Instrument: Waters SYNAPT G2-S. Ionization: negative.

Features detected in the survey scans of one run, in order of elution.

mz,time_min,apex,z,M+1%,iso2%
459.2017,7.49,3.5e5,-,-,-
313.1700,7.49,2.4e5,-,-,-
215.0717,7.52,3.0e5,-,-,-
319.1901,7.52,2.4e5,-,-,-
556.1079,7.52,1.6e5,-,-,-
575.1829,7.52,1.4e5,-,-,-
579.1243,7.52,8.9e4,-,-,-
191.0738,7.56,3.4e5,-,-,-
409.1854,7.56,3.3e5,-,-,-
317.0319,7.56,1.4e5,-,-,-
327.0491,7.56,1.2e5,-,-,-
531.1454,7.56,8.8e4,-,-,-
172.0973,7.56,5.2e4,-,-,-
575.0835,7.59,3.1e5,-,-,-
395.0441,7.59,2.2e5,-,-,-
335.1508,7.59,2.1e5,-,-,-
591.0616,7.59,1.7e5,-,-,-
248.9903,7.59,1.2e5,-,-,-
213.0137,7.59,1.2e5,-,-,-
311.1015,7.59,1.2e5,-,-,-
373.0147,7.59,1.1e5,-,-,-
631.1835,7.59,9.1e4,-,-,-
248.1267,7.62,4.7e5,-,-,-
422.2300,7.62,1.0e5,-,-,-
597.1400,7.62,6.6e4,-,-,-
268.1541,7.66,3.3e5,-,-,-
151.1783,7.66,3.2e5,-,-,-
515.0758,7.66,1.6e5,-,-,-
449.1644,7.66,1.1e5,-,-,-
288.1233,7.69,2.4e5,-,-,-
401.0812,7.69,1.7e5,-,-,-
293.0477,7.77,2.9e5,-,-,-
366.0862,7.77,1.1e5,-,-,-
583.0885,7.77,7.4e4,-,-,-
617.1072,7.80,4.5e5,-,-,-
649.0449,7.80,1.8e5,-,-,-
151.0318,7.80,5.1e4,-,-,-
1061.1253,7.80,3.8e4,-,-,-
137.0243,7.80,3.2e4,-,-,-
235.0326,7.84,4.9e5,-,-,-
377.1730,7.84,1.9e5,-,-,-
359.0759,7.84,1.4e5,-,-,-
633.0768,7.84,1.4e5,-,-,-
352.0725,7.84,1.3e5,-,-,-
614.9512,7.84,1.2e5,-,-,-
717.0902,7.84,1.0e5,-,-,-
121.0290,7.84,9.1e4,-,-,-
231.4525,7.84,7.3e4,-,-,-
1040.9968,7.84,6.9e4,-,-,-
1034.9848,7.84,6.6e4,-,-,-
368.0687,7.84,6.5e4,-,-,-
1021.0168,7.84,6.0e4,-,-,-
154.0262,7.84,6.0e4,-,-,-
135.0444,7.84,4.6e4,-,-,-
1042.9977,7.84,4.4e4,-,-,-
367.0809,7.84,4.2e4,-,-,-
751.0247,7.87,3.5e5,1,28,-
300.1253,7.87,3.3e5,-,-,-
436.0265,7.87,3.1e5,-,-,-
520.9860,7.87,2.9e5,1,24,-
356.0690,7.87,2.1e5,-,-,-
1003.0416,7.87,1.9e5,-,-,-
427.0781,7.87,1.9e5,-,-,-
511.9886,7.87,1.8e5,1,50,-
312.1706,7.87,1.2e5,-,-,-
598.9842,7.87,1.0e5,-,-,-
1025.0227,7.87,1.0e5,-,-,-
207.0100,7.87,8.4e4,-,-,-
515.9866,7.91,3.9e5,-,-,-
524.9918,7.91,3.5e5,-,-,-
771.0093,7.91,2.3e5,1,42,59
538.9698,7.91,2.3e5,-,-,-
739.0645,7.91,2.0e5,-,-,-
755.0574,7.91,1.2e5,-,-,-
1019.0118,7.91,8.7e4,-,-,-
600.9493,7.91,6.0e4,-,-,-
824.0853,7.91,6.0e4,-,-,-
993.0859,7.91,5.0e4,-,-,-
301.9558,7.91,5.0e4,-,-,-
1027.0250,7.91,4.7e4,-,-,-
1056.9639,7.91,4.6e4,-,-,-
421.2241,7.94,3.8e5,1,25,-
223.0050,7.94,3.1e5,-,-,-
807.1172,7.94,3.0e5,1,35,33
250.1418,7.94,2.5e5,-,-,-
839.0485,7.94,2.1e5,-,-,-
522.9984,7.94,1.5e5,-,-,-
507.0369,7.94,1.3e5,-,-,-
840.0685,7.94,1.0e5,-,-,-
470.0823,7.94,9.1e4,-,-,-
355.1234,7.94,9.1e4,-,-,-
347.1215,7.94,8.7e4,-,-,-
340.2022,7.94,7.7e4,-,-,-
187.0038,7.94,5.2e4,-,-,-
350.9819,7.97,2.3e5,-,-,-
540.9742,7.97,1.2e5,-,-,-
275.9394,7.97,8.3e4,-,-,-
272.9968,7.97,8.0e4,-,-,-
384.9142,7.97,7.7e4,-,-,-
337.1798,7.97,7.6e4,-,-,-
167.0714,7.97,7.3e4,-,-,-
277.9368,7.97,6.7e4,-,-,-
247.0361,8.01,5.0e5,-,-,-
215.0379,8.01,2.2e5,-,-,-
823.0994,8.01,1.2e5,-,-,-
351.2109,8.01,1.1e5,-,-,-
249.0630,8.01,9.9e4,-,-,-
251.1320,8.01,8.5e4,-,-,-
489.0967,8.01,7.6e4,-,-,-
677.0590,8.01,7.2e4,-,-,-
195.0675,8.01,5.9e4,-,-,-
254.9958,8.04,3.9e5,-,-,-
445.0331,8.04,1.2e5,-,-,-
165.0917,8.04,1.2e5,-,-,-
602.2241,8.04,1.1e5,-,-,-
572.1114,8.04,9.5e4,-,-,-
613.0625,8.04,7.9e4,-,-,-
382.9185,8.09,2.3e5,-,-,-
314.9847,8.09,1.7e5,-,-,-
328.9320,8.09,1.6e5,-,-,-
529.1037,8.09,1.0e5,-,-,-
297.9636,8.09,9.0e4,-,-,-
225.0081,8.09,8.5e4,-,-,-
175.0372,8.09,8.1e4,-,-,-
334.9532,8.09,7.8e4,-,-,-
207.0692,8.12,3.6e5,-,-,-
369.0988,8.12,2.5e5,-,-,-
290.1452,8.12,1.4e5,-,-,-
505.0357,8.12,1.4e5,-,-,-
253.0147,8.12,9.0e4,-,-,-
343.0459,8.12,7.2e4,-,-,-
545.0869,8.12,7.0e4,-,-,-
320.9259,8.12,5.7e4,-,-,-
500.0583,8.12,5.2e4,-,-,-
183.1022,8.15,2.9e5,-,-,-
531.0417,8.15,2.4e5,-,-,-
290.1395,8.15,1.2e5,-,-,-
193.0900,8.15,6.2e4,-,-,-
251.0003,8.15,5.2e4,-,-,-
323.0604,8.15,5.2e4,-,-,-
471.1093,8.19,3.8e5,-,-,-
347.1831,8.19,2.1e5,-,-,-
517.0894,8.19,6.8e4,-,-,-
179.0712,8.22,3.9e5,-,-,-
493.2383,8.22,1.7e5,-,-,-
258.9914,8.22,1.3e5,-,-,-
368.9703,8.22,8.6e4,-,-,-
600.1484,8.22,6.8e4,-,-,-
227.0367,8.22,6.5e4,-,-,-
563.1207,8.25,4.9e5,-,-,-
313.1091,8.25,1.8e5,-,-,-
595.0546,8.25,1.7e5,-,-,-
356.1530,8.25,1.3e5,-,-,-
508.1104,8.25,5.6e4,-,-,-
346.9675,8.25,4.8e4,-,-,-
704.9918,8.25,4.2e4,-,-,-
307.1494,8.25,3.1e4,-,-,-
579.0918,8.29,2.9e5,1,25,-
317.1055,8.29,2.4e5,-,-,-
562.0294,8.29,1.8e5,-,-,-
227.1276,8.29,1.6e5,-,-,-
565.1182,8.29,1.4e5,-,-,-
621.0681,8.29,3.1e4,-,-,-
178.9661,8.32,4.9e5,-,-,-
249.1480,8.32,3.0e5,-,-,-
304.0652,8.32,1.4e5,-,-,-
576.0761,8.32,1.4e5,-,-,-
562.0145,8.32,9.5e4,-,-,-
134.9764,8.32,5.5e4,-,-,-
460.1610,8.32,4.7e4,-,-,-
409.0204,8.36,2.1e5,-,-,-
549.1701,8.36,1.2e5,-,-,-
261.0382,8.36,7.0e4,-,-,-
200.9467,8.36,5.2e4,-,-,-
551.1673,8.36,4.3e4,-,-,-
601.0899,8.36,3.7e4,-,-,-
287.2011,8.39,4.4e5,-,-,-
242.0276,8.39,1.8e5,-,-,-
315.2531,8.39,1.2e5,-,-,-
406.0518,8.39,9.9e4,-,-,-
453.0435,8.39,8.6e4,-,-,-
483.0745,8.39,7.4e4,-,-,-
401.0274,8.39,7.2e4,-,-,-
298.1111,8.39,6.8e4,-,-,-
470.0615,8.39,3.6e4,-,-,-
338.1408,8.44,2.4e5,-,-,-
331.0820,8.44,1.5e5,-,-,-
332.9723,8.44,9.0e4,-,-,-
196.8869,8.44,6.9e4,-,-,-
204.0267,8.44,4.0e4,-,-,-
588.2092,8.47,1.7e5,-,-,-
347.1822,8.47,1.6e5,-,-,-
191.0190,8.47,1.3e5,-,-,-
152.8964,8.47,7.3e4,-,-,-
180.9723,8.47,7.3e4,-,-,-
146.9380,8.47,7.0e4,-,-,-
206.9721,8.47,5.9e4,-,-,-
149.0965,8.50,1.2e5,-,-,-
288.9876,8.50,1.1e5,-,-,-
300.0065,8.50,9.7e4,-,-,-
260.0178,8.50,9.3e4,-,-,-
423.0548,8.50,5.6e4,-,-,-
282.9865,8.50,4.6e4,-,-,-
458.1745,8.50,3.7e4,-,-,-
363.0193,8.54,1.6e5,-,-,-
328.1784,8.54,1.4e5,-,-,-
335.1894,8.54,1.0e5,-,-,-
349.1992,8.54,8.3e4,-,-,-
379.0718,8.54,8.1e4,-,-,-
190.9277,8.54,6.0e4,-,-,-
347.0456,8.54,6.0e4,-,-,-
370.1672,8.54,3.7e4,-,-,-
111.0085,8.54,2.4e4,-,-,-
102.9481,8.54,2.4e4,-,-,-
293.0094,8.57,9.8e4,-,-,-
300.9955,8.57,5.5e4,-,-,-
325.0433,8.57,4.4e4,-,-,-
278.1130,8.57,3.9e4,-,-,-
385.2148,8.60,1.6e5,-,-,-
457.1694,8.60,9.5e4,-,-,-
410.0644,8.60,8.7e4,-,-,-
421.2233,8.60,6.9e4,-,-,-
319.1231,8.60,5.8e4,-,-,-
172.0972,8.60,4.5e4,-,-,-
195.0503,8.60,3.3e4,-,-,-
585.1245,8.64,3.1e5,1,30,17
303.1259,8.64,2.1e5,1,21,-
591.0558,8.64,2.1e5,1,31,-
334.1104,8.64,1.6e5,1,37,-
599.1342,8.64,1.3e5,1,39,-
231.1051,8.64,8.9e4,-,-,-
609.0338,8.64,8.7e4,-,-,-
460.9851,8.64,8.4e4,-,-,-
559.1067,8.64,6.2e4,-,-,-
365.0820,8.64,5.3e4,-,-,-
312.9909,8.64,5.2e4,-,-,-
637.0465,8.64,5.1e4,1,57,81
475.0305,8.64,5.0e4,-,-,-
269.0086,8.64,4.9e4,-,-,-
341.1083,8.64,4.8e4,-,-,-
414.0282,8.64,4.7e4,-,-,-
291.0898,8.64,4.7e4,-,-,-
673.0456,8.64,4.7e4,-,-,-
283.9879,8.64,4.3e4,-,-,-
351.0587,8.64,4.3e4,-,-,-
398.2241,8.64,3.8e4,-,-,-
629.1067,8.64,3.5e4,-,-,-
213.0565,8.64,3.3e4,-,-,-
433.0037,8.64,3.1e4,-,-,-
180.9105,8.64,3.1e4,-,-,-
497.2716,8.64,3.0e4,-,-,-
581.2329,8.64,2.9e4,-,-,-
515.0827,8.67,3.7e5,1,28,18
405.0487,8.67,3.2e5,-,-,-
327.1071,8.67,2.3e5,-,-,-
251.0381,8.67,2.0e5,1,16,-
283.1326,8.67,1.8e5,1,23,-
323.1851,8.67,1.3e5,-,-,-
431.0348,8.67,1.0e5,-,-,-
381.2303,8.67,9.9e4,-,-,-
168.9885,8.67,9.6e4,-,-,-
243.0324,8.67,8.8e4,-,-,-
337.0319,8.67,8.2e4,-,-,-
609.0186,8.67,7.9e4,-,-,-
313.1534,8.67,7.3e4,-,-,-
565.2605,8.67,7.1e4,1,38,-
331.1893,8.67,6.7e4,-,-,-
675.0124,8.67,6.5e4,-,-,-
427.0282,8.67,6.1e4,-,-,-
279.1229,8.67,6.1e4,-,-,-
478.9982,8.67,5.9e4,-,-,-
233.0913,8.67,5.5e4,-,-,-
293.0496,8.67,5.5e4,-,-,-
230.9809,8.67,5.3e4,-,-,-
345.0970,8.67,4.9e4,-,-,-
283.0748,8.67,4.6e4,-,-,-
529.0701,8.67,3.7e4,-,-,-
356.9975,8.67,3.7e4,-,-,-
276.0462,8.67,3.7e4,-,-,-
302.0634,8.67,3.6e4,-,-,-
495.2558,8.67,2.7e4,-,-,-
134.8648,8.67,2.5e4,-,-,-
742.1939,8.67,2.3e4,-,-,-
132.8676,8.67,2.1e4,-,-,-
446.1418,8.67,2.1e4,-,-,-
441.2504,8.71,1.5e5,-,-,-
453.0510,8.71,9.2e4,-,-,-
361.0737,8.71,8.9e4,-,-,-
445.1330,8.71,6.9e4,-,-,-
275.0053,8.71,6.3e4,-,-,-
224.0020,8.71,6.2e4,-,-,-
315.1567,8.71,6.0e4,-,-,-
383.1603,8.71,5.9e4,-,-,-
537.0684,8.71,5.5e4,-,-,-
447.0179,8.71,5.1e4,-,-,-
610.1461,8.71,5.0e4,-,-,-
467.0184,8.71,4.4e4,-,-,-
508.9803,8.71,4.2e4,-,-,-
325.0813,8.71,4.1e4,-,-,-
302.9649,8.71,3.9e4,-,-,-
201.1126,8.71,2.6e4,-,-,-
330.1369,8.74,3.3e5,1,22,-
593.0561,8.74,1.7e5,1,31,-
353.2078,8.74,1.4e5,-,-,-
174.9553,8.74,1.1e5,-,-,-
543.1016,8.74,8.0e4,-,-,-
623.0697,8.74,6.2e4,-,-,-
346.1641,8.74,6.0e4,-,-,-
266.9879,8.74,5.6e4,-,-,-
253.0175,8.74,5.2e4,-,-,-
165.0916,8.74,4.7e4,-,-,-
325.0340,8.74,4.5e4,-,-,-
461.1643,8.74,4.2e4,-,-,-
329.1835,8.74,3.9e4,-,-,-
299.0609,8.74,3.6e4,-,-,-
713.0091,8.74,3.4e4,-,-,-
509.2354,8.74,3.2e4,-,-,-
456.0355,8.74,3.2e4,-,-,-
207.1022,8.74,3.0e4,-,-,-
370.9752,8.74,2.9e4,-,-,-
574.1077,8.74,2.3e4,-,-,-
501.0669,8.78,4.0e5,1,26,13
269.0581,8.78,1.1e5,-,-,-
246.0507,8.78,1.0e5,-,-,-
287.0594,8.78,9.5e4,-,-,-
365.2352,8.78,7.0e4,-,-,-
374.9757,8.78,4.9e4,-,-,-
221.0879,8.78,4.2e4,-,-,-
260.9963,8.78,4.1e4,-,-,-
380.0620,8.78,3.6e4,-,-,-
187.0966,8.78,2.3e4,-,-,-
407.1232,8.82,1.3e5,-,-,-
396.9721,8.82,7.4e4,-,-,-
282.9909,8.82,6.9e4,-,-,-
251.0940,8.82,6.8e4,-,-,-
507.0510,8.82,6.7e4,-,-,-
317.1506,8.82,5.6e4,-,-,-
355.1929,8.82,5.4e4,-,-,-
493.1141,8.82,4.7e4,-,-,-
279.1167,8.82,4.5e4,-,-,-
545.1300,8.82,4.4e4,-,-,-
308.8772,8.82,4.0e4,-,-,-
296.9823,8.82,3.9e4,-,-,-
154.8962,8.82,3.5e4,-,-,-
596.0415,8.82,3.0e4,-,-,-
340.1165,8.82,3.0e4,-,-,-
239.0712,8.82,2.7e4,-,-,-
304.8842,8.85,1.0e5,-,-,-
306.8809,8.85,9.6e4,-,-,-
563.1017,8.85,9.0e4,-,-,-
230.9867,8.85,5.0e4,-,-,-
253.0151,8.85,4.3e4,-,-,-
506.9784,8.85,4.2e4,-,-,-
629.0976,8.85,3.9e4,-,-,-
213.0048,8.85,3.8e4,-,-,-
556.9808,8.85,3.5e4,-,-,-
673.3434,8.85,3.5e4,-,-,-
375.1465,8.85,3.3e4,-,-,-
526.2430,8.85,3.2e4,-,-,-
744.9814,8.85,2.8e4,-,-,-
201.9893,8.85,2.4e4,-,-,-
264.9836,8.85,2.2e4,-,-,-
393.1700,8.89,2.9e5,1,25,14
209.0844,8.89,1.3e5,-,-,-
455.0322,8.89,9.9e4,-,-,-
410.1566,8.89,6.2e4,-,-,-
659.0571,8.89,5.2e4,-,-,-
507.2225,8.89,4.8e4,-,-,-
695.0035,8.89,4.8e4,-,-,-
446.0289,8.89,4.3e4,-,-,-
235.0985,8.89,3.9e4,-,-,-
353.9929,8.89,3.8e4,-,-,-
564.9857,8.89,3.3e4,-,-,-
428.0382,8.89,2.9e4,-,-,-
246.9808,8.89,2.9e4,-,-,-
193.0964,8.89,2.3e4,-,-,-
577.0760,8.92,3.0e5,1,29,23
459.1635,8.92,2.9e5,1,29,-
702.2744,8.92,2.6e5,1,38,16
336.1258,8.92,2.2e5,-,-,-
229.0145,8.92,1.8e5,1,17,-
291.0352,8.92,1.6e5,1,19,-
337.1882,8.92,1.2e5,-,-,-
301.1086,8.92,1.2e5,-,-,-
661.0244,8.92,6.8e4,-,-,-
418.9750,8.92,6.5e4,-,-,-
677.0041,8.92,5.8e4,-,-,-
503.0706,8.92,5.3e4,-,-,-
679.0005,8.92,3.8e4,-,-,-
505.2160,8.92,3.5e4,-,-,-
611.0064,8.92,3.4e4,-,-,-
493.2364,8.92,2.5e4,-,-,-
307.1583,8.95,4.2e5,1,16,-
315.2526,8.95,3.3e5,1,20,-
409.1486,8.95,6.7e4,-,-,-
607.1059,8.95,5.1e4,-,-,-
337.1249,8.95,5.0e4,-,-,-
692.9950,8.95,4.8e4,-,-,-
325.1218,8.95,4.3e4,-,-,-
328.1069,8.95,4.2e4,-,-,-
